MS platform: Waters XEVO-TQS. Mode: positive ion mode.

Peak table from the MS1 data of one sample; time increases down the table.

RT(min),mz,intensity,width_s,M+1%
5.70,305.111,1.2e7,17,-
5.98,139.065,1.4e7,22,-
6.00,139.193,1.3e7,23,-
6.00,138.809,1.2e7,23,-
6.00,138.745,1.2e7,26,-
6.02,139.001,1.3e7,26,-
6.02,139.257,1.2e7,21,-
6.03,139.321,1.4e7,19,-
6.03,138.681,1.2e7,24,-
6.05,138.937,1.5e7,17,-
6.05,139.129,1.3e7,25,-
6.07,138.873,1.5e7,24,-
6.27,100.064,2.2e7,17,-
6.27,82.708,1.5e7,17,-
6.27,183.188,1.4e7,17,-
6.28,100.320,2.1e7,17,-
6.28,99.679,1.4e7,17,-
6.28,182.804,1.4e7,14,-
6.30,100.256,2.4e7,15,-
6.30,99.999,2.3e7,17,-
6.30,100.384,1.9e7,16,-
6.30,183.445,1.7e7,15,-
6.30,83.220,1.5e7,15,-
6.30,99.615,1.4e7,16,-
6.32,181.651,3.9e7,17,-
6.32,100.128,2.3e7,16,-
6.32,182.676,2.2e7,16,-
6.32,100.192,2.2e7,17,-
6.32,99.807,2.0e7,17,-
6.32,82.836,1.9e7,15,-
6.32,99.743,1.8e7,16,-
6.32,83.092,1.7e7,16,-
6.32,183.060,1.6e7,16,-
6.32,83.156,1.6e7,16,-
6.32,183.252,1.6e7,17,-
6.32,82.964,1.6e7,15,-
6.32,82.772,1.5e7,19,-
6.32,182.868,1.4e7,17,-
6.32,182.932,1.4e7,15,-
6.32,83.348,1.3e7,16,-
6.33,182.548,5.5e7,16,-
6.33,182.612,3.3e7,15,-
6.33,183.316,1.8e7,16,-
6.33,83.028,1.8e7,15,-
6.33,183.381,1.6e7,15,-
6.35,82.900,1.6e7,17,-
6.35,83.284,1.5e7,17,-
6.35,182.740,1.5e7,18,-
6.37,99.935,2.2e7,17,-
6.37,99.871,2.0e7,16,-
6.37,183.124,1.6e7,16,-
6.37,182.996,1.4e7,16,-
6.37,82.644,1.2e7,17,-
6.38,229.551,1.3e7,29,-
6.40,228.655,2.0e7,28,-
6.42,229.487,2.1e7,30,-
6.42,125.104,1.6e7,29,-
6.42,125.168,1.6e7,29,-
6.43,124.720,1.3e7,35,-
6.47,125.040,1.8e7,27,-
6.47,124.976,1.7e7,28,-
6.47,125.232,1.7e7,27,-
6.47,125.360,1.3e7,25,-
6.48,124.912,1.6e7,32,-
6.48,125.296,1.5e7,33,-
6.48,124.848,1.4e7,35,-
6.48,124.784,1.3e7,32,-
6.63,111.079,3.1e7,39,-
6.63,110.695,2.5e7,37,-
6.65,110.567,1.4e7,35,-
6.67,111.143,3.6e7,41,-
6.67,110.887,3.2e7,39,-
6.67,111.399,2.1e7,35,-
6.67,111.463,1.4e7,36,-
6.70,111.271,3.0e7,41,-
6.72,110.759,2.7e7,35,-
6.73,111.207,3.4e7,41,-
6.73,110.951,3.1e7,38,-
6.73,110.823,2.9e7,39,-
6.73,111.335,2.7e7,37,-
6.73,110.631,2.0e7,36,-
6.83,111.015,3.2e7,41,-
6.85,393.153,1.2e7,19,-
6.85,393.345,1.2e7,16,-
6.88,270.598,1.4e7,20,-
7.07,98.783,2.9e7,15,-
7.07,99.295,2.1e7,16,-
7.08,98.847,3.5e7,15,-
7.08,98.975,3.5e7,16,-
7.08,98.911,3.3e7,16,-
7.08,99.167,3.0e7,16,-
7.08,98.719,2.8e7,16,-
7.08,99.231,2.7e7,16,-
7.08,98.655,2.6e7,15,-
7.08,99.359,1.2e7,14,-
7.08,289.167,1.2e7,16,-
7.10,99.039,3.3e7,16,-
7.10,98.591,2.3e7,16,-
7.10,98.526,2.2e7,15,-
7.10,167.115,1.5e7,19,-
7.10,167.243,1.5e7,20,-
7.10,167.179,1.5e7,19,-
7.10,167.051,1.4e7,20,-
7.10,98.462,1.4e7,16,-
7.10,166.923,1.4e7,22,-
7.10,167.307,1.3e7,20,-
7.10,166.794,1.3e7,21,-
7.10,289.295,1.2e7,15,-
7.12,99.103,3.2e7,16,-
7.12,166.859,1.6e7,17,-
7.12,166.987,1.4e7,21,-
7.12,167.435,1.2e7,21,-
7.15,167.371,1.4e7,20,-
7.15,166.730,1.3e7,20,-
7.39,178.257,1.2e7,29,-
7.40,178.001,1.2e7,29,-
7.45,415.051,1.4e7,23,-
7.45,177.937,1.2e7,37,-
7.47,415.307,1.6e7,23,-
7.49,414.923,1.2e7,24,-
7.49,414.859,1.2e7,25,-
7.50,415.115,1.4e7,24,-
7.50,437.076,1.3e7,20,-
7.50,437.012,1.2e7,22,-
7.52,437.140,1.6e7,21,-
7.52,415.435,1.4e7,21,-
7.52,437.332,1.3e7,15,-
7.52,436.884,1.2e7,23,-
7.54,415.179,1.6e7,21,-
7.55,415.243,1.4e7,19,-
7.55,437.204,1.4e7,29,-
7.55,415.499,1.3e7,22,-
7.57,437.268,1.2e7,28,-
7.57,436.948,1.2e7,24,-
7.59,257.278,5.3e7,20,-
7.60,257.214,5.0e7,21,-
7.60,256.894,5.0e7,19,-
7.60,414.987,1.4e7,24,-
7.62,257.150,5.2e7,20,-
7.62,256.958,4.8e7,22,-
7.62,256.830,4.7e7,21,-
7.62,257.406,4.5e7,19,-
7.62,256.766,4.3e7,20,-
7.62,256.702,3.8e7,21,-
7.62,257.535,3.1e7,19,-
7.62,257.663,1.5e7,20,-
7.62,415.371,1.3e7,24,-
7.64,257.342,5.0e7,21,-
7.64,256.638,2.7e7,18,-
7.65,167.179,1.3e7,24,-
7.67,257.086,5.2e7,20,-
7.67,257.471,4.1e7,20,-
7.67,167.307,1.4e7,23,-
7.69,257.022,5.1e7,21,-
7.70,257.599,1.9e7,23,-
7.70,166.987,1.3e7,26,-
7.70,258.175,1.2e7,20,-
7.72,167.243,1.6e7,19,-
8.09,300.821,1.7e7,27,-
8.09,180.883,1.4e7,26,-
8.12,301.269,2.0e7,24,-
8.12,181.331,1.2e7,25,-
8.14,301.077,2.1e7,24,-
8.14,301.333,2.0e7,23,-
8.14,301.141,2.0e7,24,-
8.14,301.461,1.7e7,22,-
8.14,181.203,1.3e7,31,-
8.14,181.075,1.3e7,24,-
8.14,181.011,1.3e7,24,-
8.15,301.397,2.0e7,22,-
8.15,300.949,2.0e7,26,-
8.15,301.526,1.7e7,17,-
8.15,300.693,1.2e7,27,-
8.15,809.817,1.2e7,24,-
8.17,181.267,1.3e7,26,-
8.17,180.819,1.2e7,17,-
8.19,301.205,2.2e7,21,-
8.19,301.013,2.0e7,23,-
8.19,810.586,1.5e7,33,-
8.19,181.139,1.2e7,24,-
8.19,180.947,1.2e7,29,-
8.19,815.643,1.2e7,22,-
8.20,300.885,2.0e7,24,-
8.20,810.074,1.8e7,31,-
8.22,815.259,1.9e7,33,-
8.22,815.323,1.7e7,39,-
8.22,810.906,1.2e7,21,-
8.24,810.202,1.9e7,35,-
8.24,815.515,1.4e7,31,-
8.24,815.579,1.2e7,25,-
8.25,815.003,1.7e7,40,-
8.25,809.882,1.5e7,29,-
8.27,810.266,2.0e7,33,-
8.27,815.067,1.8e7,34,-
8.27,810.330,1.8e7,34,-
8.27,815.451,1.8e7,30,-
8.27,194.971,1.5e7,53,-
8.27,300.757,1.4e7,34,-
8.27,814.875,1.3e7,32,-
8.29,810.138,2.0e7,32,-
8.29,810.522,2.0e7,30,-
8.29,810.394,1.9e7,32,-
8.29,810.458,1.8e7,33,-
8.29,164.361,1.2e7,140,-
8.30,815.195,1.8e7,32,-
8.30,815.131,1.8e7,34,-
8.30,815.387,1.8e7,32,-
8.30,810.650,1.4e7,34,-
8.30,194.907,1.3e7,48,-
8.30,810.778,1.2e7,25,-
8.32,810.009,1.8e7,29,-
8.32,809.945,1.7e7,30,-
8.32,480.934,1.4e7,46,-
8.32,481.575,1.3e7,21,-
8.34,459.230,2.4e7,27,-
8.34,476.260,2.1e7,21,-
8.34,459.294,2.1e7,33,-
8.34,459.422,2.1e7,27,-
8.34,458.973,2.0e7,25,-
8.34,475.876,1.6e7,20,-
8.34,475.812,1.3e7,21,-
8.35,459.165,2.2e7,25,-
8.35,459.358,2.2e7,25,-
8.35,476.196,2.1e7,20,-
8.35,481.255,2.0e7,28,-
8.35,481.511,1.8e7,23,-
8.35,481.319,1.8e7,45,-
8.35,458.909,1.8e7,25,-
8.35,481.062,1.8e7,45,-
8.35,458.845,1.8e7,25,-
8.35,481.190,1.7e7,64,-
8.35,475.940,1.7e7,22,-
8.35,814.939,1.6e7,37,-
8.35,476.581,1.5e7,22,-
8.35,476.645,1.5e7,21,-
8.35,458.781,1.5e7,27,-
8.35,459.678,1.3e7,22,-
8.35,480.870,1.3e7,27,-
8.35,480.806,1.2e7,21,-
8.35,481.639,1.2e7,21,-
8.37,476.068,2.1e7,22,-
8.37,476.132,2.0e7,22,-
8.37,476.453,1.9e7,23,-
8.37,481.447,1.8e7,28,-
8.37,476.004,1.8e7,21,-
8.37,476.517,1.8e7,23,-
8.37,481.383,1.6e7,44,-
8.37,195.228,1.5e7,55,-
8.37,88.728,1.4e7,44,-
8.39,476.389,2.0e7,22,-
8.39,476.325,1.9e7,24,-
8.39,481.126,1.8e7,49,-
8.39,459.614,1.5e7,24,-
8.40,459.037,2.1e7,26,-
8.40,459.486,2.0e7,23,-
8.42,459.101,2.3e7,25,-
8.42,198.045,2.0e7,19,-
8.44,198.301,2.1e7,19,-
8.44,459.550,1.9e7,24,-
8.44,152.898,1.2e7,36,-
8.45,195.164,1.5e7,54,-
8.45,197.789,1.4e7,16,-
8.47,198.237,2.1e7,20,-
8.47,197.981,1.8e7,22,-
8.47,283.020,1.3e7,33,-
8.47,195.292,1.3e7,58,-
8.49,198.173,2.2e7,19,-
8.49,198.109,2.0e7,21,-
8.49,197.853,1.8e7,20,-
8.49,198.429,1.8e7,20,-
8.49,197.917,1.7e7,22,-
8.49,283.148,1.7e7,36,-
8.49,198.493,1.6e7,17,-
8.49,283.276,1.5e7,37,-
8.49,282.892,1.5e7,34,-
8.49,195.099,1.4e7,53,-
8.49,195.420,1.3e7,51,-
8.49,195.356,1.2e7,47,-
8.49,197.725,1.2e7,16,-
8.51,198.365,2.0e7,17,-
8.51,133.365,1.4e7,42,-
8.51,152.962,1.3e7,35,-
8.51,132.597,1.2e7,34,-
8.52,283.340,1.5e7,34,-
8.52,282.700,1.2e7,21,-
8.54,283.212,1.8e7,36,-
8.54,283.084,1.5e7,36,-
8.54,282.956,1.5e7,33,-
8.54,283.404,1.4e7,30,-
8.54,282.764,1.2e7,24,-
8.56,279.370,1.4e7,60,-
8.56,282.828,1.3e7,23,-
8.56,283.468,1.2e7,26,-
8.57,315.228,1.2e7,13,-
8.57,315.164,1.2e7,5,-
8.62,278.794,1.4e7,73,-
8.64,59.267,2.4e7,149,-
8.66,195.035,1.4e7,56,-
8.66,117.803,1.2e7,12,-
8.67,630.110,1.3e7,35,-
8.72,630.302,1.4e7,49,-
8.76,171.277,3.0e7,18,-
8.76,171.405,2.2e7,16,-
8.76,171.469,1.9e7,17,-
8.76,278.858,1.6e7,55,-
8.76,81.107,1.4e7,24,-
8.76,278.666,1.2e7,95,-
8.77,299.092,4.8e7,19,-
8.77,298.836,3.7e7,20,-
8.77,171.341,2.4e7,19,-
8.77,59.331,1.7e7,107,-
8.77,56.961,1.3e7,7,-
8.77,57.090,1.2e7,15,-
8.79,299.220,4.8e7,19,-
8.79,299.284,4.4e7,20,-
8.79,299.348,4.3e7,19,-
8.79,170.829,2.6e7,18,-
8.79,171.085,2.6e7,19,-
8.79,171.213,2.6e7,20,-
8.79,170.957,2.5e7,18,-
8.79,170.765,2.3e7,18,-
8.79,299.605,2.0e7,14,-
8.79,170.701,1.9e7,18,-
8.79,298.644,1.8e7,17,-
8.79,121.134,1.6e7,29,-
8.79,299.669,1.4e7,13,-
8.81,299.156,4.7e7,19,-
8.81,299.028,4.6e7,19,-
8.81,298.900,4.2e7,19,-
8.81,299.476,3.4e7,19,-
8.81,171.021,2.7e7,20,-
8.81,171.149,2.6e7,19,-
8.81,170.893,2.6e7,19,-
8.81,676.270,1.3e7,50,-
8.81,630.751,1.2e7,21,-
8.81,299.733,1.2e7,8,-
8.81,95.196,1.2e7,27,-
8.82,298.964,4.4e7,19,-
8.82,299.412,4.2e7,19,-
8.82,148.991,3.6e7,28,-
8.82,149.120,3.6e7,41,-
8.82,148.863,3.5e7,21,-
8.82,148.735,3.4e7,50,-
8.82,148.927,3.4e7,27,-
8.82,148.671,3.0e7,26,-
8.82,149.248,2.8e7,28,-
8.82,149.312,2.7e7,19,-
8.82,148.543,2.3e7,17,-
8.82,121.005,1.8e7,30,-
8.82,170.637,1.6e7,17,-
8.82,277.257,1.5e7,47,-
8.82,630.174,1.4e7,46,-
8.84,148.607,3.0e7,24,-
8.84,121.198,1.7e7,24,-
8.84,149.376,1.6e7,26,-
8.84,278.730,1.4e7,58,-
8.84,205.089,1.3e7,37,-
8.84,261.056,1.2e7,12,-
8.84,260.864,1.2e7,10,-
8.84,214.375,1.2e7,35,-
8.84,260.928,1.2e7,17,-
8.86,356.912,1.4e7,9,-
8.86,120.813,1.4e7,22,-
8.86,300.309,1.2e7,6,-
8.87,241.398,1.2e7,6,-
8.89,298.772,3.4e7,19,-
8.89,298.708,3.1e7,20,-
8.89,299.540,2.6e7,18,-
8.89,278.986,1.5e7,80,-
8.89,357.297,1.5e7,11,-
8.89,357.169,1.4e7,14,-
8.89,240.950,1.3e7,11,-
8.89,57.154,1.2e7,13,-
8.89,241.078,1.2e7,12,-
8.89,371.383,1.2e7,46,-
8.91,148.799,3.9e7,25,-
8.91,148.479,2.0e7,13,-
8.91,630.430,1.5e7,48,-
8.91,149.440,1.5e7,9,-
8.91,356.848,1.4e7,8,-
8.91,676.462,1.4e7,38,-
8.91,441.750,1.3e7,15,-
8.91,241.014,1.2e7,14,-
8.92,149.184,3.2e7,28,-
8.92,163.849,1.5e7,124,-
8.92,392.961,1.5e7,43,-
8.92,695.092,1.4e7,22,-
8.92,214.311,1.3e7,44,-
8.94,121.070,1.9e7,19,-
8.94,335.078,1.6e7,25,-
8.94,120.877,1.6e7,23,-
8.94,370.807,1.4e7,35,-
8.94,240.821,1.2e7,14,-
8.94,370.871,1.2e7,34,-
8.94,80.978,1.2e7,26,-
8.96,279.050,1.6e7,63,-
8.96,271.494,1.6e7,68,-
8.96,318.878,1.5e7,23,-
8.96,695.477,1.5e7,24,-
8.96,356.976,1.4e7,8,-
